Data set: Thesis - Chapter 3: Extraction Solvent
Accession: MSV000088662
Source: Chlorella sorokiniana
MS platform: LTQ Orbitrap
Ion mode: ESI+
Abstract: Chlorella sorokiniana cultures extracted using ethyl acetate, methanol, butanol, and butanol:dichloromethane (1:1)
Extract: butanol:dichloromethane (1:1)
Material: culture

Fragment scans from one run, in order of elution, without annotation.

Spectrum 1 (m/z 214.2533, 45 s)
| mz | I |
| :-: | :-: |
| 68.0500 | 4 |
| 86.1145 | 4 |
| 87.9432 | 4 |
| 99.9579 | 5 |
| 121.0371 | 5 |
| 132.9839 | 4 |
| 164.9401 | 5 |
| 176.9510 | 5 |
| 205.0957 | 10 |
| 205.1057 | 35 |
| 205.1912 | 9 |
| 214.2530 | 100 |

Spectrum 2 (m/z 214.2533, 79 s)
| mz | I |
| :-: | :-: |
| 63.9034 | 4 |
| 80.9766 | 5 |
| 81.9809 | 6 |
| 89.9231 | 5 |
| 102.9047 | 5 |
| 104.8484 | 5 |
| 120.8781 | 4 |
| 128.8416 | 5 |
| 189.2352 | 5 |
| 201.7715 | 10 |
| 205.0786 | 6 |
| 205.0883 | 10 |
| 205.0974 | 37 |
| 214.2531 | 100 |

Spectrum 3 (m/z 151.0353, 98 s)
| mz | I |
| :-: | :-: |
| 84.0114 | 8 |
| 102.0219 | 7 |
| 111.0097 | 8 |
| 112.0063 | 45 |
| 128.0193 | 5 |
| 129.0200 | 15 |
| 130.0168 | 100 |
| 148.0272 | 5 |

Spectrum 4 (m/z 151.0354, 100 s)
| mz | I |
| :-: | :-: |
| 84.0114 | 6 |
| 102.0219 | 7 |
| 111.0095 | 19 |
| 112.0062 | 43 |
| 128.0192 | 6 |
| 129.0199 | 39 |
| 130.0167 | 100 |
| 148.0269 | 3 |

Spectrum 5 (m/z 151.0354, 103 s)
| mz | I |
| :-: | :-: |
| 58.0853 | 5 |
| 68.8880 | 7 |
| 101.0257 | 8 |
| 110.0092 | 7 |
| 111.0098 | 39 |
| 114.9188 | 5 |
| 122.8385 | 6 |
| 128.0194 | 20 |
| 129.0202 | 100 |
| 132.1028 | 6 |
| 134.1113 | 5 |
| 144.9814 | 5 |

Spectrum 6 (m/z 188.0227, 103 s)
| mz | I |
| :-: | :-: |
| 79.0215 | 4 |
| 136.9676 | 9 |
| 139.0102 | 3 |
| 147.9971 | 6 |
| 148.9941 | 24 |
| 153.9940 | 78 |
| 154.9781 | 65 |
| 165.0065 | 4 |
| 166.0073 | 20 |
| 167.0043 | 100 |
| 172.0047 | 31 |
| 172.9887 | 16 |
| 177.9941 | 5 |

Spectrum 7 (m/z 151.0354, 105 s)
| mz | I |
| :-: | :-: |
| 108.0275 | 5 |
| 110.0091 | 9 |
| 111.0099 | 35 |
| 128.0195 | 15 |
| 129.0202 | 100 |
| 147.0203 | 5 |

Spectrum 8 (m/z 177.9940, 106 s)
| mz | I |
| :-: | :-: |
| 136.9675 | 14 |
| 154.9781 | 100 |
| 172.9887 | 28 |
| 177.9939 | 10 |

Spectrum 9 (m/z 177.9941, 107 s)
| mz | I |
| :-: | :-: |
| 136.9673 | 12 |
| 154.9778 | 100 |
| 168.0503 | 4 |
| 172.9884 | 34 |
| 177.9938 | 12 |

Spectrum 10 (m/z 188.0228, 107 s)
| mz | I |
| :-: | :-: |
| 136.9672 | 4 |
| 148.9938 | 25 |
| 153.9938 | 37 |
| 154.9779 | 36 |
| 166.0071 | 10 |
| 167.0041 | 100 |
| 172.0043 | 17 |
| 172.9884 | 11 |
| 177.9945 | 4 |

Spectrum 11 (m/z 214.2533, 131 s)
| mz | I |
| :-: | :-: |
| 79.0785 | 6 |
| 80.9268 | 5 |
| 90.1260 | 5 |
| 123.8466 | 5 |
| 130.8551 | 5 |
| 132.9865 | 6 |
| 136.9842 | 5 |
| 141.0897 | 5 |
| 172.0819 | 5 |
| 201.7710 | 12 |
| 204.9941 | 8 |
| 205.0799 | 45 |
| 214.2529 | 100 |

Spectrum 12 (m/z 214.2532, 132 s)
| mz | I |
| :-: | :-: |
| 78.0856 | 5 |
| 110.0466 | 5 |
| 149.1290 | 5 |
| 161.9148 | 5 |
| 165.8310 | 5 |
| 170.0663 | 5 |
| 182.8640 | 5 |
| 194.1206 | 4 |
| 201.7699 | 11 |
| 204.9949 | 6 |
| 205.0703 | 12 |
| 205.0807 | 35 |
| 205.1050 | 6 |
| 214.2530 | 100 |

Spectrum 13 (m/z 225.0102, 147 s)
| mz | I |
| :-: | :-: |
| 50.9963 | 5 |
| 51.9938 | 4 |
| 53.0002 | 4 |
| 53.0798 | 4 |
| 58.0752 | 4 |
| 61.9345 | 5 |
| 84.8725 | 6 |
| 103.1002 | 4 |
| 146.9960 | 25 |
| 165.0067 | 100 |
| 201.7692 | 15 |
| 204.0874 | 5 |
| 205.0001 | 8 |
| 205.0868 | 38 |

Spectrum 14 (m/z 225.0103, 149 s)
| mz | I |
| :-: | :-: |
| 80.9389 | 5 |
| 115.8954 | 5 |
| 120.9050 | 5 |
| 146.9961 | 25 |
| 148.1169 | 6 |
| 165.0067 | 100 |
| 166.9127 | 6 |
| 201.7671 | 9 |
| 205.0030 | 8 |
| 205.0879 | 38 |
| 205.0952 | 8 |

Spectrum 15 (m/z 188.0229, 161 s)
| mz | I |
| :-: | :-: |
| 146.9961 | 27 |
| 165.0067 | 100 |
| 188.0225 | 6 |

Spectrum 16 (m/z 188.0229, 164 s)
| mz | I |
| :-: | :-: |
| 76.0001 | 3 |
| 88.0649 | 3 |
| 97.9571 | 3 |
| 146.9962 | 29 |
| 165.0068 | 100 |
| 183.0177 | 4 |
| 188.0224 | 8 |

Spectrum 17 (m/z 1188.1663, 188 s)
| mz | I |
| :-: | :-: |
| 646.2934 | 9 |
| 807.0486 | 9 |
| 974.3873 | 10 |
| 1009.8387 | 10 |
| 1085.4066 | 13 |
| 1086.5145 | 11 |
| 1095.6028 | 9 |
| 1095.8457 | 59 |
| 1128.8024 | 11 |
| 1129.2797 | 13 |
| 1133.1062 | 10 |
| 1140.3478 | 11 |
| 1162.9899 | 10 |
| 1163.2681 | 100 |

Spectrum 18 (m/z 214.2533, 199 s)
| mz | I |
| :-: | :-: |
| 69.9490 | 5 |
| 81.0389 | 5 |
| 100.8974 | 6 |
| 108.9040 | 5 |
| 110.8854 | 6 |
| 121.0929 | 5 |
| 124.0723 | 5 |
| 141.0006 | 7 |
| 201.7639 | 10 |
| 204.1733 | 6 |
| 205.0869 | 35 |
| 205.1721 | 7 |
| 208.8656 | 5 |
| 214.2529 | 100 |

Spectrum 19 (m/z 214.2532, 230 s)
| mz | I |
| :-: | :-: |
| 56.0064 | 4 |
| 58.0182 | 6 |
| 88.9277 | 5 |
| 98.9645 | 5 |
| 200.7759 | 5 |
| 203.0249 | 6 |
| 205.0655 | 7 |
| 205.0796 | 8 |
| 205.0889 | 34 |
| 205.1033 | 7 |
| 205.1087 | 8 |
| 206.1868 | 6 |
| 214.2528 | 100 |

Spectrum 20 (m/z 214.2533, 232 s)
| mz | I |
| :-: | :-: |
| 56.9299 | 5 |
| 63.9408 | 4 |
| 79.0585 | 5 |
| 93.0048 | 5 |
| 100.9992 | 4 |
| 119.9446 | 5 |
| 157.9266 | 4 |
| 166.7990 | 5 |
| 201.7647 | 8 |
| 204.9995 | 6 |
| 205.0657 | 6 |
| 205.0754 | 9 |
| 205.0850 | 27 |
| 214.2530 | 100 |

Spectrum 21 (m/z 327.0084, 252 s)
| mz | I |
| :-: | :-: |
| 98.9843 | 17 |
| 141.1326 | 7 |
| 148.9407 | 7 |
| 174.9922 | 34 |
| 201.7663 | 9 |
| 205.0001 | 10 |
| 205.0853 | 47 |
| 205.0959 | 11 |
| 205.1695 | 9 |
| 251.0000 | 100 |
| 266.8454 | 8 |
| 275.0821 | 7 |
| 284.0699 | 26 |
| 303.0297 | 7 |

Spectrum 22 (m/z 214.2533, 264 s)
| mz | I |
| :-: | :-: |
| 59.0621 | 4 |
| 59.9134 | 5 |
| 70.8994 | 5 |
| 88.0046 | 5 |
| 119.0141 | 6 |
| 155.8333 | 5 |
| 182.8537 | 5 |
| 182.9971 | 5 |
| 201.7654 | 10 |
| 204.9998 | 7 |
| 205.0854 | 38 |
| 205.1697 | 7 |
| 214.2530 | 100 |

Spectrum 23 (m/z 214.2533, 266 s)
| mz | I |
| :-: | :-: |
| 50.0681 | 4 |
| 62.0476 | 4 |
| 82.0335 | 4 |
| 103.0217 | 4 |
| 104.9860 | 4 |
| 124.1374 | 4 |
| 128.9718 | 4 |
| 164.9129 | 4 |
| 201.7686 | 6 |
| 205.0008 | 7 |
| 205.0756 | 8 |
| 205.0856 | 29 |
| 205.1041 | 9 |
| 214.2529 | 100 |

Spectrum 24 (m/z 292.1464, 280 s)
| mz | I |
| :-: | :-: |
| 201.7674 | 3 |
| 205.0836 | 15 |
| 247.0881 | 100 |
| 248.0918 | 13 |
| 284.0697 | 7 |

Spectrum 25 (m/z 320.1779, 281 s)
| mz | I |
| :-: | :-: |
| 117.9018 | 5 |
| 118.1107 | 5 |
| 201.7664 | 11 |
| 205.0047 | 5 |
| 205.0685 | 6 |
| 205.0753 | 5 |
| 205.0888 | 35 |
| 205.1112 | 7 |
| 205.1744 | 8 |
| 241.1036 | 6 |
| 247.0882 | 100 |
| 249.8837 | 6 |
| 284.0695 | 19 |
| 296.7381 | 6 |

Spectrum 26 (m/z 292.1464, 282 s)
| mz | I |
| :-: | :-: |
| 201.7668 | 4 |
| 205.0835 | 12 |
| 247.0880 | 100 |
| 248.0913 | 14 |
| 284.0692 | 7 |

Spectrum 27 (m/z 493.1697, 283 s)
| mz | I |
| :-: | :-: |
| 149.0234 | 10 |
| 185.0523 | 10 |
| 201.7652 | 6 |
| 205.0818 | 31 |
| 231.1047 | 5 |
| 234.9342 | 5 |
| 247.0884 | 100 |
| 279.1610 | 5 |
| 284.0698 | 17 |
| 330.0642 | 5 |
| 335.7267 | 4 |
| 418.5074 | 7 |
| 429.0128 | 5 |
| 472.4534 | 8 |

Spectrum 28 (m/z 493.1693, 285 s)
| mz | I |
| :-: | :-: |
| 149.0233 | 6 |
| 185.0518 | 5 |
| 203.0622 | 5 |
| 205.0007 | 4 |
| 205.0867 | 22 |
| 205.1106 | 3 |
| 205.1729 | 4 |
| 247.0883 | 100 |
| 274.2392 | 4 |
| 279.1589 | 7 |
| 284.0703 | 10 |
| 319.0543 | 4 |
| 373.2700 | 4 |
| 418.4765 | 4 |

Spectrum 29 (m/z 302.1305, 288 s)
| mz | I |
| :-: | :-: |
| 177.8490 | 3 |
| 201.7672 | 7 |
| 205.0851 | 23 |
| 250.0864 | 3 |
| 257.0727 | 14 |
| 258.0759 | 100 |
| 283.3509 | 4 |
| 284.0696 | 11 |

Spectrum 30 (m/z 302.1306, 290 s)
| mz | I |
| :-: | :-: |
| 122.8594 | 4 |
| 156.9237 | 3 |
| 175.1706 | 4 |
| 192.0911 | 4 |
| 201.7659 | 6 |
| 205.0010 | 5 |
| 205.0861 | 25 |
| 205.1720 | 4 |
| 215.9887 | 3 |
| 257.0727 | 16 |
| 258.0757 | 100 |
| 273.8958 | 3 |
| 284.0685 | 13 |
| 297.9080 | 3 |

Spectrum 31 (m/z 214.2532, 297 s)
| mz | I |
| :-: | :-: |
| 54.0114 | 5 |
| 54.0740 | 5 |
| 54.9028 | 5 |
| 84.9559 | 5 |
| 94.9636 | 5 |
| 111.0577 | 5 |
| 136.8780 | 6 |
| 201.7677 | 10 |
| 205.0060 | 9 |
| 205.0704 | 6 |
| 205.0905 | 36 |
| 205.1082 | 6 |
| 205.1746 | 9 |
| 214.2530 | 100 |

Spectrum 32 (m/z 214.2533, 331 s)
| mz | I |
| :-: | :-: |
| 55.9114 | 5 |
| 58.0808 | 5 |
| 86.0905 | 5 |
| 88.9133 | 5 |
| 176.1039 | 6 |
| 182.1414 | 5 |
| 183.0147 | 5 |
| 201.7635 | 8 |
| 205.0775 | 9 |
| 205.0845 | 6 |
| 205.0955 | 35 |
| 205.1811 | 7 |
| 211.8251 | 5 |
| 214.2530 | 100 |

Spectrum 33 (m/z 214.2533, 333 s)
| mz | I |
| :-: | :-: |
| 64.9819 | 6 |
| 91.9386 | 4 |
| 111.1486 | 4 |
| 111.9889 | 4 |
| 144.0785 | 6 |
| 165.9088 | 6 |
| 166.1191 | 4 |
| 186.0954 | 4 |
| 194.8010 | 4 |
| 200.1015 | 5 |
| 201.7607 | 12 |
| 205.0065 | 6 |
| 205.0921 | 41 |
| 214.2530 | 100 |

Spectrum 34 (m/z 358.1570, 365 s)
| mz | I |
| :-: | :-: |
| 156.1020 | 100 |
| 200.0482 | 5 |
| 201.7604 | 8 |
| 203.0620 | 41 |
| 205.0095 | 7 |
| 205.0946 | 34 |
| 205.1132 | 5 |
| 205.1790 | 9 |
| 249.8839 | 6 |
| 264.8444 | 4 |
| 284.0694 | 18 |
| 291.2905 | 5 |
| 301.1234 | 5 |
| 329.7369 | 7 |

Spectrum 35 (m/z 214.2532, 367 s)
| mz | I |
| :-: | :-: |
| 91.9591 | 4 |
| 94.9785 | 5 |
| 109.9893 | 4 |
| 140.8606 | 4 |
| 140.8698 | 5 |
| 201.7598 | 10 |
| 205.0067 | 8 |
| 205.0908 | 39 |
| 205.1925 | 5 |
| 214.2529 | 100 |

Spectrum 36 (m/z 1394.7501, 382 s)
| mz | I |
| :-: | :-: |
| 646.2875 | 11 |
| 974.1393 | 11 |
| 1085.9224 | 10 |
| 1086.5754 | 10 |
| 1095.2550 | 81 |
| 1139.2574 | 12 |
| 1139.7162 | 31 |
| 1162.6422 | 100 |
| 1232.8875 | 16 |
| 1233.0623 | 14 |
| 1233.2712 | 13 |
| 1366.8151 | 17 |
| 1391.0848 | 15 |
| 1391.4418 | 13 |

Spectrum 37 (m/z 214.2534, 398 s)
| mz | I |
| :-: | :-: |
| 67.9571 | 5 |
| 84.0329 | 5 |
| 93.0899 | 6 |
| 148.1611 | 6 |
| 156.1275 | 6 |
| 157.9057 | 5 |
| 175.1363 | 6 |
| 189.1675 | 5 |
| 194.7758 | 5 |
| 201.7594 | 7 |
| 205.0840 | 17 |
| 205.0928 | 28 |
| 205.1137 | 7 |
| 214.2532 | 100 |

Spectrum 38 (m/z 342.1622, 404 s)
| mz | I |
| :-: | :-: |
| 118.9562 | 5 |
| 125.8601 | 7 |
| 184.1292 | 6 |
| 185.2074 | 6 |
| 205.0067 | 7 |
| 205.0748 | 8 |
| 205.0936 | 34 |
| 205.1132 | 9 |
| 229.0777 | 100 |
| 256.0225 | 5 |
| 267.1029 | 6 |
| 274.2637 | 7 |
| 284.0692 | 22 |
| 335.0418 | 8 |

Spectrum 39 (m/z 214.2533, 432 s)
| mz | I |
| :-: | :-: |
| 72.9828 | 5 |
| 93.9284 | 6 |
| 125.9092 | 5 |
| 133.1303 | 5 |
| 138.0443 | 6 |
| 144.0014 | 5 |
| 146.8685 | 5 |
| 161.1178 | 5 |
| 172.0552 | 4 |
| 172.0574 | 4 |
| 187.0618 | 5 |
| 205.0050 | 5 |
| 205.0902 | 40 |
| 214.2529 | 100 |

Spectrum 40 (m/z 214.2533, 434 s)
| mz | I |
| :-: | :-: |
| 50.0333 | 5 |
| 63.9387 | 5 |
| 65.0456 | 5 |
| 108.0585 | 6 |
| 114.0558 | 6 |
| 131.9324 | 5 |
| 174.7905 | 6 |
| 180.0436 | 5 |
| 205.0845 | 11 |
| 205.0951 | 37 |
| 205.1081 | 5 |
| 205.1171 | 6 |
| 207.0176 | 6 |
| 214.2530 | 100 |

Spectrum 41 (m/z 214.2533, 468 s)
| mz | I |
| :-: | :-: |
| 62.0191 | 6 |
| 84.0504 | 6 |
| 87.1193 | 8 |
| 99.8548 | 7 |
| 120.9657 | 7 |
| 122.1343 | 7 |
| 143.9322 | 7 |
| 201.7593 | 9 |
| 205.0832 | 10 |
| 205.0903 | 45 |
| 205.1765 | 8 |
| 205.1846 | 6 |
| 214.2531 | 100 |

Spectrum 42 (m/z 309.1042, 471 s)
| mz | I |
| :-: | :-: |
| 145.1097 | 5 |
| 167.0856 | 15 |
| 177.7890 | 5 |
| 201.7600 | 4 |
| 203.0623 | 100 |
| 205.0713 | 5 |
| 205.0903 | 27 |
| 205.1079 | 6 |
| 205.1763 | 6 |
| 226.1273 | 5 |
| 232.8712 | 4 |
| 284.0690 | 15 |
| 288.7318 | 4 |
| 288.8433 | 5 |

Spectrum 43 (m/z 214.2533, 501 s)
| mz | I |
| :-: | :-: |
| 55.9066 | 4 |
| 80.0807 | 4 |
| 87.9930 | 4 |
| 112.9983 | 4 |
| 127.0238 | 4 |
| 139.1423 | 4 |
| 144.8687 | 6 |
| 148.1604 | 4 |
| 205.0718 | 12 |
| 205.0817 | 28 |
| 205.1016 | 6 |
| 205.1672 | 6 |
| 214.2529 | 100 |

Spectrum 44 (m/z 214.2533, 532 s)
| mz | I |
| :-: | :-: |
| 123.1012 | 7 |
| 123.9523 | 6 |
| 131.1283 | 5 |
| 151.8467 | 5 |
| 157.9964 | 5 |
| 178.7857 | 6 |
| 204.9933 | 8 |
| 205.0687 | 12 |
| 205.0789 | 37 |
| 205.0958 | 9 |
| 210.8578 | 6 |
| 214.2529 | 100 |

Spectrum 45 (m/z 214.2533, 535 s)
| mz | I |
| :-: | :-: |
| 70.0051 | 7 |
| 85.9916 | 6 |
| 164.0554 | 5 |
| 165.0925 | 5 |
| 176.9160 | 6 |
| 178.2135 | 5 |
| 187.9748 | 5 |
| 193.0448 | 5 |
| 193.9476 | 6 |
| 205.0692 | 12 |
| 205.0798 | 37 |
| 205.0928 | 7 |
| 205.1650 | 8 |
| 214.2530 | 100 |

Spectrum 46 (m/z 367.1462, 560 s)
| mz | I |
| :-: | :-: |
| 184.9055 | 3 |
| 185.0521 | 4 |
| 203.0622 | 100 |
| 204.9992 | 4 |
| 205.0851 | 18 |
| 205.1714 | 3 |
| 284.0693 | 12 |
| 329.7340 | 3 |

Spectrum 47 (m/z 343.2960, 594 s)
| mz | I |
| :-: | :-: |
| 201.7590 | 9 |
| 205.0723 | 15 |
| 205.0801 | 45 |
| 205.0923 | 11 |
| 205.1649 | 9 |
| 219.1984 | 8 |
| 240.2322 | 100 |
| 249.8897 | 7 |
| 274.2562 | 8 |
| 284.0702 | 27 |
| 311.8631 | 8 |
| 329.7080 | 9 |
| 331.7019 | 7 |
| 335.0334 | 8 |

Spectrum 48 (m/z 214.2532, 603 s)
| mz | I |
| :-: | :-: |
| 55.9327 | 5 |
| 58.0161 | 6 |
| 95.0540 | 5 |
| 108.1495 | 5 |
| 110.0590 | 6 |
| 178.0826 | 6 |
| 201.7603 | 12 |
| 205.0582 | 7 |
| 205.0662 | 10 |
| 205.0755 | 40 |
| 210.2499 | 6 |
| 214.2528 | 100 |

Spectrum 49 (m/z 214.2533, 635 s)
| mz | I |
| :-: | :-: |
| 81.0075 | 6 |
| 104.8758 | 6 |
| 106.0803 | 5 |
| 117.0753 | 5 |
| 124.9641 | 6 |
| 134.0323 | 7 |
| 156.9442 | 5 |
| 172.8316 | 7 |
| 191.0720 | 5 |
| 201.7593 | 12 |
| 205.0813 | 45 |
| 205.1669 | 12 |
| 206.1135 | 5 |
| 214.2529 | 100 |

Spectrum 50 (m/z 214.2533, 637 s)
| mz | I |
| :-: | :-: |
| 77.8863 | 5 |
| 91.1209 | 5 |
| 106.1382 | 5 |
| 117.0759 | 8 |
| 117.0947 | 5 |
| 156.0535 | 5 |
| 171.1049 | 5 |
| 195.9702 | 6 |
| 201.7592 | 11 |
| 204.9954 | 8 |
| 205.0804 | 36 |
| 205.1664 | 11 |
| 214.2530 | 100 |

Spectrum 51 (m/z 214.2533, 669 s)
| mz | I |
| :-: | :-: |
| 50.0381 | 5 |
| 63.9190 | 5 |
| 66.0412 | 5 |
| 101.8913 | 5 |
| 123.1026 | 5 |
| 126.9438 | 5 |
| 138.9385 | 5 |
| 153.8338 | 6 |
| 157.1136 | 6 |
| 178.2085 | 5 |
| 205.0655 | 6 |
| 205.0795 | 45 |
| 205.1654 | 11 |
| 214.2529 | 100 |

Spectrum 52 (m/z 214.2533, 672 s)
| mz | I |
| :-: | :-: |
| 50.9351 | 5 |
| 51.9979 | 5 |
| 55.9530 | 6 |
| 60.9142 | 5 |
| 73.0732 | 6 |
| 99.0769 | 5 |
| 106.0831 | 5 |
| 109.8566 | 5 |
| 118.9967 | 6 |
| 143.8280 | 5 |
| 201.7590 | 11 |
| 205.0773 | 43 |
| 205.1623 | 10 |
| 214.2531 | 100 |

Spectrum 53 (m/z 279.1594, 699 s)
| mz | I |
| :-: | :-: |
| 66.0018 | 8 |
| 80.0501 | 7 |
| 90.0212 | 8 |
| 118.1054 | 7 |
| 121.9390 | 8 |
| 126.9765 | 8 |
| 149.0234 | 100 |
| 204.9942 | 13 |
| 205.0791 | 59 |
| 264.0889 | 6 |
| 268.7926 | 6 |

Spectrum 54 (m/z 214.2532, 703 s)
| mz | I |
| :-: | :-: |
| 69.9704 | 7 |
| 88.1083 | 6 |
| 105.9924 | 6 |
| 112.9784 | 5 |
| 140.0461 | 6 |
| 148.8953 | 6 |
| 168.1921 | 7 |
| 168.7892 | 6 |
| 193.7926 | 7 |
| 198.2110 | 6 |
| 204.9980 | 9 |
| 205.0811 | 39 |
| 205.1671 | 7 |
| 214.2531 | 100 |

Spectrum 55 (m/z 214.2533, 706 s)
| mz | I |
| :-: | :-: |
| 50.9769 | 6 |
| 53.9427 | 5 |
| 97.1270 | 6 |
| 114.8520 | 7 |
| 124.9712 | 6 |
| 201.7586 | 10 |
| 201.8288 | 6 |
| 205.0709 | 12 |
| 205.0810 | 36 |
| 205.0964 | 9 |
| 205.1675 | 11 |
| 214.2530 | 100 |

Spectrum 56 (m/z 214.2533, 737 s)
| mz | I |
| :-: | :-: |
| 85.1148 | 6 |
| 88.9412 | 7 |
| 121.8707 | 6 |
| 147.8930 | 6 |
| 155.9027 | 6 |
| 165.9212 | 9 |
| 179.0787 | 7 |
| 201.8579 | 8 |
| 204.9853 | 12 |
| 205.0695 | 47 |
| 205.9803 | 7 |
| 207.8704 | 6 |
| 209.0443 | 6 |
| 214.2531 | 100 |

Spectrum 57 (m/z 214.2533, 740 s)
| mz | I |
| :-: | :-: |
| 97.8797 | 6 |
| 128.9209 | 7 |
| 137.0431 | 5 |
| 160.8060 | 5 |
| 184.2117 | 5 |
| 201.0864 | 6 |
| 203.9229 | 6 |
| 204.9896 | 9 |
| 205.0573 | 10 |
| 205.0751 | 46 |
| 205.0903 | 7 |
| 214.2530 | 100 |

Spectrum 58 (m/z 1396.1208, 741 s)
| mz | I |
| :-: | :-: |
| 646.1643 | 17 |
| 807.0276 | 12 |
| 1085.4626 | 15 |
| 1094.4252 | 14 |
| 1094.6368 | 100 |
| 1127.5466 | 13 |
| 1139.2386 | 35 |
| 1161.9796 | 68 |
| 1188.5957 | 24 |
| 1232.7998 | 14 |
| 1233.1680 | 13 |
| 1233.3440 | 25 |
| 1366.2390 | 11 |
| 1391.4125 | 16 |

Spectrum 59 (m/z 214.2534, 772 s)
| mz | I |
| :-: | :-: |
| 65.0564 | 5 |
| 69.9428 | 5 |
| 125.8599 | 6 |
| 128.9629 | 6 |
| 134.0110 | 6 |
| 136.0367 | 7 |
| 137.8991 | 6 |
| 143.8196 | 10 |
| 165.9155 | 6 |
| 172.9067 | 6 |
| 205.0578 | 8 |
| 205.0750 | 47 |
| 205.1608 | 10 |
| 214.2530 | 100 |

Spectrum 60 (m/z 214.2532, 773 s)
| mz | I |
| :-: | :-: |
| 56.0515 | 6 |
| 73.8916 | 6 |
| 74.9619 | 5 |
| 88.1193 | 6 |
| 88.8799 | 6 |
| 97.0854 | 6 |
| 114.9886 | 6 |
| 125.9812 | 6 |
| 143.8209 | 8 |
| 201.8982 | 6 |
| 202.1730 | 7 |
| 204.9871 | 7 |
| 205.0726 | 41 |
| 214.2530 | 100 |

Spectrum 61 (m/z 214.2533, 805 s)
| mz | I |
| :-: | :-: |
| 58.0167 | 6 |
| 78.0668 | 7 |
| 88.8751 | 7 |
| 107.0140 | 7 |
| 132.0885 | 7 |
| 134.0227 | 7 |
| 178.2135 | 8 |
| 188.0083 | 8 |
| 188.0137 | 8 |
| 199.0322 | 7 |
| 204.9890 | 10 |
| 205.0736 | 46 |
| 205.1581 | 8 |
| 214.2530 | 100 |

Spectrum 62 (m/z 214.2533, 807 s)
| mz | I |
| :-: | :-: |
| 63.0295 | 6 |
| 79.9183 | 6 |
| 90.8765 | 6 |
| 128.0309 | 7 |
| 196.1935 | 6 |
| 205.0561 | 8 |
| 205.0650 | 13 |
| 205.0744 | 44 |
| 205.0907 | 13 |
| 205.1604 | 8 |
| 208.9070 | 9 |
| 214.2530 | 100 |

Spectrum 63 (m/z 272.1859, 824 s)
| mz | I |
| :-: | :-: |
| 123.1184 | 7 |
| 163.1248 | 7 |
| 196.9505 | 6 |
| 199.0965 | 100 |
| 204.9896 | 7 |
| 205.0533 | 5 |
| 205.0663 | 15 |
| 205.0755 | 39 |
| 205.0949 | 7 |
| 205.1600 | 7 |
| 232.8713 | 6 |
| 234.1460 | 6 |
| 240.7426 | 6 |
| 251.1211 | 6 |

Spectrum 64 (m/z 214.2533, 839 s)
| mz | I |
| :-: | :-: |
| 59.0829 | 6 |
| 89.0474 | 6 |
| 94.9457 | 6 |
| 111.9283 | 7 |
| 135.0452 | 7 |
| 148.1770 | 6 |
| 159.1036 | 7 |
| 159.1777 | 7 |
| 187.0442 | 8 |
| 204.9876 | 11 |
| 205.0737 | 51 |
| 205.1598 | 9 |
| 211.1748 | 7 |
| 214.2530 | 100 |

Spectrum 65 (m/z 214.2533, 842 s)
| mz | I |
| :-: | :-: |
| 58.0225 | 5 |
| 147.8563 | 6 |
| 160.0578 | 6 |
| 163.1634 | 7 |
| 172.1207 | 7 |
| 196.0330 | 6 |
| 204.9891 | 6 |
| 205.0569 | 7 |
| 205.0648 | 13 |
| 205.0742 | 43 |
| 205.0863 | 6 |
| 214.2529 | 100 |

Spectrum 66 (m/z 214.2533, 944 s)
| mz | I |
| :-: | :-: |
| 62.9204 | 6 |
| 75.0702 | 6 |
| 94.9528 | 6 |
| 110.1036 | 6 |
| 113.1480 | 6 |
| 134.1528 | 6 |
| 195.1485 | 6 |
| 205.0713 | 49 |
| 205.1573 | 12 |
| 214.2530 | 100 |

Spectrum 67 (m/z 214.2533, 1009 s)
| mz | I |
| :-: | :-: |
| 54.0658 | 6 |
| 66.9475 | 6 |
| 118.0101 | 6 |
| 181.8268 | 6 |
| 181.8377 | 7 |
| 194.1230 | 6 |
| 201.2046 | 6 |
| 201.8223 | 6 |
| 204.9933 | 9 |
| 205.0600 | 7 |
| 205.0692 | 10 |
| 205.0788 | 42 |
| 209.9718 | 7 |
| 214.2530 | 100 |

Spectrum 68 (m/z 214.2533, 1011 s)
| mz | I |
| :-: | :-: |
| 71.9995 | 6 |
| 88.9939 | 7 |
| 91.0275 | 6 |
| 142.0771 | 6 |
| 169.9198 | 6 |
| 193.9617 | 6 |
| 204.9920 | 9 |
| 205.0772 | 48 |
| 205.1623 | 10 |
| 214.2529 | 100 |

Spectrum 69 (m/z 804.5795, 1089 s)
| mz | I |
| :-: | :-: |
| 224.1455 | 7 |
| 236.1505 | 9 |
| 284.0686 | 27 |
| 303.8471 | 7 |
| 315.2728 | 7 |
| 329.6891 | 9 |
| 472.4947 | 9 |
| 502.3524 | 100 |
| 516.2026 | 8 |
| 520.3628 | 86 |
| 564.8708 | 8 |
| 594.3214 | 7 |
| 640.2175 | 7 |
| 646.1870 | 11 |

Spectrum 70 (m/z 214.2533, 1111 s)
| mz | I |
| :-: | :-: |
| 52.8994 | 7 |
| 93.9821 | 6 |
| 95.0188 | 7 |
| 105.0749 | 6 |
| 107.8496 | 7 |
| 125.8634 | 7 |
| 157.0470 | 7 |
| 180.0693 | 6 |
| 181.1068 | 6 |
| 185.9123 | 6 |
| 185.9617 | 6 |
| 205.0729 | 51 |
| 209.8717 | 7 |
| 214.2530 | 100 |

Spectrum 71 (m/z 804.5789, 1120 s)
| mz | I |
| :-: | :-: |
| 221.8831 | 7 |
| 279.1584 | 8 |
| 284.0697 | 22 |
| 342.2991 | 7 |
| 373.3350 | 8 |
| 472.4973 | 7 |
| 502.3526 | 100 |
| 520.3630 | 83 |
| 583.4233 | 7 |
| 646.2347 | 10 |
| 665.7842 | 7 |
| 754.6942 | 7 |
| 756.3905 | 7 |
| 804.5744 | 14 |

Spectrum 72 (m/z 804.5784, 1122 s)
| mz | I |
| :-: | :-: |
| 261.9535 | 7 |
| 274.2750 | 7 |
| 279.1578 | 9 |
| 284.0699 | 23 |
| 335.0545 | 10 |
| 359.1335 | 6 |
| 373.3149 | 7 |
| 403.4284 | 6 |
| 448.7604 | 7 |
| 472.4783 | 8 |
| 502.3531 | 100 |
| 520.3633 | 91 |
| 646.2109 | 9 |
| 804.5773 | 18 |

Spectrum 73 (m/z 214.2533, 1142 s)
| mz | I |
| :-: | :-: |
| 50.0440 | 6 |
| 63.9161 | 6 |
| 74.0180 | 6 |
| 85.8848 | 6 |
| 86.0506 | 7 |
| 97.1284 | 6 |
| 112.1312 | 6 |
| 130.1619 | 6 |
| 133.0508 | 6 |
| 153.0925 | 6 |
| 187.8161 | 7 |
| 200.9740 | 6 |
| 205.0709 | 48 |
| 214.2531 | 100 |

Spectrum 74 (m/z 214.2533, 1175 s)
| mz | I |
| :-: | :-: |
| 51.9225 | 6 |
| 61.9521 | 6 |
| 64.9953 | 6 |
| 84.1187 | 7 |
| 160.0509 | 6 |
| 186.8691 | 7 |
| 190.1750 | 7 |
| 197.9679 | 8 |
| 205.0665 | 14 |
| 205.0767 | 49 |
| 205.0951 | 8 |
| 214.2532 | 100 |

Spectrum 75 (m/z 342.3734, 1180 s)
| mz | I |
| :-: | :-: |
| 124.1485 | 5 |
| 126.9532 | 6 |
| 168.0049 | 5 |
| 173.9210 | 4 |
| 204.9864 | 6 |
| 205.0717 | 36 |
| 205.1557 | 5 |
| 224.2514 | 5 |
| 253.9360 | 5 |
| 284.0704 | 17 |
| 329.6920 | 5 |
| 342.3731 | 100 |

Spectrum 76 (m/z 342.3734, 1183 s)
| mz | I |
| :-: | :-: |
| 96.1051 | 5 |
| 147.9362 | 4 |
| 196.8876 | 4 |
| 205.0549 | 6 |
| 205.0730 | 30 |
| 205.0836 | 6 |
| 205.0859 | 6 |
| 272.0289 | 5 |
| 274.2625 | 5 |
| 279.8963 | 4 |
| 284.0699 | 12 |
| 329.6931 | 7 |
| 336.0387 | 5 |
| 342.3729 | 100 |

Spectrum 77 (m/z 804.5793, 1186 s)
| mz | I |
| :-: | :-: |
| 284.0689 | 21 |
| 329.7035 | 8 |
| 383.8568 | 6 |
| 389.4746 | 8 |
| 472.4708 | 10 |
| 502.3523 | 100 |
| 504.4193 | 6 |
| 520.3628 | 80 |
| 545.5332 | 6 |
| 633.2123 | 7 |
| 646.2125 | 12 |
| 663.4929 | 8 |
| 731.7474 | 6 |
| 804.5731 | 16 |

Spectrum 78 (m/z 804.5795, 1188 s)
| mz | I |
| :-: | :-: |
| 236.1500 | 9 |
| 284.0697 | 15 |
| 367.7272 | 5 |
| 373.3080 | 6 |
| 382.0915 | 6 |
| 383.8982 | 5 |
| 400.9721 | 5 |
| 472.4693 | 7 |
| 502.3525 | 100 |
| 520.3631 | 96 |
| 577.9994 | 6 |
| 623.7709 | 6 |
| 646.2471 | 10 |
| 804.5759 | 17 |

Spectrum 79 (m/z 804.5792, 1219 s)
| mz | I |
| :-: | :-: |
| 236.1494 | 8 |
| 284.0697 | 23 |
| 329.7003 | 8 |
| 335.0221 | 8 |
| 340.2535 | 8 |
| 418.4889 | 10 |
| 472.4312 | 10 |
| 502.3526 | 100 |
| 520.3626 | 96 |
| 585.7691 | 9 |
| 617.0560 | 8 |
| 646.2150 | 15 |
| 729.6432 | 8 |
| 804.5770 | 21 |

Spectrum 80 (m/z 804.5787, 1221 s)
| mz | I |
| :-: | :-: |
| 249.8895 | 6 |
| 284.0694 | 15 |
| 302.3650 | 6 |
| 314.7041 | 5 |
| 418.5007 | 8 |
| 471.1047 | 6 |
| 480.5102 | 6 |
| 502.3527 | 100 |
| 520.3633 | 83 |
| 537.4966 | 6 |
| 537.5247 | 6 |
| 612.3309 | 6 |
| 646.2023 | 11 |
| 804.5773 | 13 |

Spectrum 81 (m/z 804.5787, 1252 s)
| mz | I |
| :-: | :-: |
| 236.1494 | 9 |
| 284.0690 | 17 |
| 329.7074 | 7 |
| 349.0319 | 6 |
| 373.3135 | 6 |
| 448.7691 | 8 |
| 502.3528 | 100 |
| 520.3633 | 85 |
| 617.1075 | 7 |
| 646.2258 | 12 |
| 688.3010 | 6 |
| 730.6444 | 7 |
| 772.7513 | 7 |
| 804.5766 | 18 |

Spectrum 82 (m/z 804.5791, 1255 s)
| mz | I |
| :-: | :-: |
| 236.1481 | 6 |
| 279.7561 | 6 |
| 284.0700 | 18 |
| 318.8412 | 5 |
| 472.4849 | 7 |
| 481.3146 | 6 |
| 502.3526 | 100 |
| 514.9055 | 5 |
| 520.3633 | 80 |
| 537.5860 | 6 |
| 646.2533 | 10 |
| 767.5261 | 6 |
| 790.2233 | 6 |
| 804.5757 | 16 |

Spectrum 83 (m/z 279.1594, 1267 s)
| mz | I |
| :-: | :-: |
| 70.9518 | 5 |
| 74.0870 | 5 |
| 91.8884 | 5 |
| 102.9128 | 5 |
| 112.0784 | 6 |
| 148.0859 | 5 |
| 149.0234 | 100 |
| 152.8172 | 5 |
| 202.0157 | 5 |
| 204.9843 | 8 |
| 205.0701 | 36 |
| 205.1555 | 8 |
| 208.0087 | 5 |
| 240.8030 | 5 |

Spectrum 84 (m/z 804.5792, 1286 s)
| mz | I |
| :-: | :-: |
| 236.1480 | 8 |
| 284.0704 | 18 |
| 335.0434 | 8 |
| 396.6745 | 5 |
| 433.8306 | 5 |
| 448.7343 | 6 |
| 502.3527 | 100 |
| 520.3635 | 76 |
| 522.2903 | 5 |
| 617.0961 | 7 |
| 646.1909 | 9 |
| 734.3647 | 6 |
| 740.4420 | 6 |
| 804.5784 | 16 |

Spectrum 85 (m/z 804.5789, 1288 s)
| mz | I |
| :-: | :-: |
| 284.0692 | 23 |
| 292.2206 | 6 |
| 389.4748 | 9 |
| 450.2332 | 6 |
| 472.4851 | 10 |
| 502.3521 | 100 |
| 504.9636 | 7 |
| 520.3627 | 88 |
| 537.5853 | 6 |
| 646.1939 | 11 |
| 715.7115 | 7 |
| 739.8596 | 8 |
| 771.2428 | 6 |
| 804.5767 | 19 |

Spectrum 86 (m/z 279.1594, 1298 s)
| mz | I |
| :-: | :-: |
| 76.9505 | 4 |
| 76.9689 | 5 |
| 78.0159 | 4 |
| 95.9943 | 4 |
| 111.8917 | 4 |
| 118.1455 | 4 |
| 123.0239 | 4 |
| 140.9902 | 4 |
| 149.0234 | 100 |
| 180.0584 | 4 |
| 204.9879 | 9 |
| 205.0728 | 33 |
| 205.1577 | 6 |
| 259.2932 | 5 |

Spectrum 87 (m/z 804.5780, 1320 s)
| mz | I |
| :-: | :-: |
| 258.7076 | 5 |
| 284.0702 | 17 |
| 315.0055 | 5 |
| 335.0202 | 7 |
| 472.4294 | 8 |
| 502.3530 | 100 |
| 520.3638 | 77 |
| 521.2380 | 5 |
| 537.5145 | 7 |
| 541.3732 | 5 |
| 603.1522 | 5 |
| 646.1893 | 7 |
| 653.6960 | 6 |
| 668.1118 | 6 |

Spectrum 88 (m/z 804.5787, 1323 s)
| mz | I |
| :-: | :-: |
| 249.8954 | 7 |
| 284.0692 | 23 |
| 329.6783 | 7 |
| 373.3034 | 8 |
| 468.3004 | 6 |
| 472.4610 | 7 |
| 502.3529 | 100 |
| 520.3632 | 81 |
| 617.0837 | 8 |
| 646.1662 | 9 |
| 726.0062 | 7 |
| 741.7606 | 8 |
| 789.2717 | 8 |
| 804.5769 | 17 |

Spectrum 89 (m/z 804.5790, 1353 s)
| mz | I |
| :-: | :-: |
| 225.7962 | 6 |
| 236.1493 | 7 |
| 249.8892 | 8 |
| 284.0698 | 18 |
| 472.4482 | 10 |
| 502.3527 | 100 |
| 520.3638 | 84 |
| 563.1082 | 7 |
| 568.2516 | 7 |
| 646.2115 | 11 |
| 719.8063 | 7 |
| 730.1915 | 10 |
| 802.4029 | 7 |
| 804.5764 | 17 |

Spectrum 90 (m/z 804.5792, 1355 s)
| mz | I |
| :-: | :-: |
| 274.2512 | 8 |
| 276.7018 | 6 |
| 284.0701 | 25 |
| 360.7379 | 7 |
| 372.4425 | 6 |
| 381.9168 | 6 |
| 472.4459 | 10 |
| 502.3525 | 100 |
| 520.3632 | 82 |
| 635.1340 | 7 |
| 674.5270 | 6 |
| 676.8746 | 7 |
| 724.3929 | 6 |
| 804.5829 | 12 |

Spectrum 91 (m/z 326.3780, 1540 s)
| mz | I |
| :-: | :-: |
| 185.8299 | 14 |
| 185.9295 | 15 |
| 201.7630 | 26 |
| 205.0694 | 33 |
| 205.0779 | 100 |
| 219.1537 | 14 |
| 243.2617 | 15 |
| 249.1024 | 15 |
| 249.8930 | 24 |
| 264.0187 | 14 |
| 273.1424 | 14 |
| 284.0695 | 44 |
| 286.9712 | 15 |
| 306.3071 | 14 |
